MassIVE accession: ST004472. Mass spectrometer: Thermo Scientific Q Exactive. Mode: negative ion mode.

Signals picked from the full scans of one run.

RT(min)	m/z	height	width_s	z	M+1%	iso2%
15.07	779.999	1.2e6	30	-	-	-
15.08	141.070	1.3e7	2	1	5	-
15.08	223.126	1.9e6	5	1	5	-
15.09	140.964	1.1e7	2	1	5	-
15.09	304.857	1.8e6	2	-	-	-
15.09	222.916	1.6e6	2	-	-	-
15.09	386.788	1.2e6	2	-	-	-
15.10	574.993	5.9e6	62	-	-	-
15.10	509.021	4.4e6	64	-	-	-
15.10	615.994	1.4e6	37	1	7	-
15.10	632.951	1.1e6	8	-	-	-
15.11	140.963	1.2e7	4	1	4	-
15.11	223.124	1.4e6	4	-	-	-
15.11	116.972	1.4e6	8	-	-	-
15.15	141.068	2.3e6	2	-	-	-
15.18	156.990	3.5e6	62	-	-	-
15.18	328.984	2.0e6	14	1	9	3
15.19	141.071	5.5e6	2	1	4	3
15.19	130.087	1.3e6	12	-	-	-
15.19	120.016	1.0e6	7	1	12	-
15.20	119.017	2.0e7	8	1	3	4
15.20	179.038	1.5e7	8	1	6	4
15.20	143.991	3.4e6	11	-	-	-
15.20	221.030	3.5e6	4	1	6	-
15.21	126.905	1.1e6	3	-	-	-
15.21	75.008	1.1e6	3	-	-	-
15.22	154.062	3.7e6	8	1	8	-
15.23	246.981	2.3e6	19	-	-	-
15.24	140.964	4.7e6	2	-	-	-
15.25	99.006	5.8e6	35	-	-	-
15.25	263.097	1.7e6	6	1	13	5
15.25	141.070	5.0e6	2	-	-	-
15.29	140.962	4.5e6	5	-	-	-
15.34	146.965	7.6e6	8	-	-	-
15.34	140.964	3.6e6	2	1	5	-
15.35	140.962	3.3e6	6	1	5	-
15.36	116.972	1.1e6	3	-	-	-
15.40	126.905	4.3e6	27	-	-	-
15.41	116.928	2.9e6	11	-	-	-
15.57	141.071	1.7e6	2	-	-	-
15.57	140.964	1.6e6	1	1	5	-
15.62	105.989	1.1e6	158	-	-	-
15.63	141.070	1.8e6	6	-	-	-
15.64	140.964	1.6e6	3	-	-	-
15.78	140.963	1.3e6	5	-	-	-
15.79	130.087	1.3e6	164	-	-	-
15.79	141.070	1.2e6	7	-	-	-
15.87	141.070	1.1e6	2	-	-	-
16.20	133.014	6.0e6	72	1	5	-
16.21	505.987	1.0e6	61	-	-	-
16.26	121.029	1.6e6	166	1	8	-
16.30	78.959	1.2e7	111	-	-	-
16.30	75.008	1.7e6	165	-	-	-
16.32	96.969	3.9e7	111	1	0	-
16.32	216.928	1.3e6	50	-	-	-
16.48	176.936	1.2e6	45	-	-	-
16.48	194.946	2.8e6	45	-	-	-
16.81	131.082	4.0e6	42	1	6	-
17.34	145.098	1.4e7	31	-	-	-
17.47	155.001	4.8e6	170	-	-	-
17.47	94.980	2.5e6	161	-	-	-
17.89	191.019	3.3e7	107	1	7	-
17.91	111.009	2.5e6	106	-	-	-
17.95	174.947	1.4e6	111	-	-	-
17.95	194.905	1.0e6	71	-	-	-
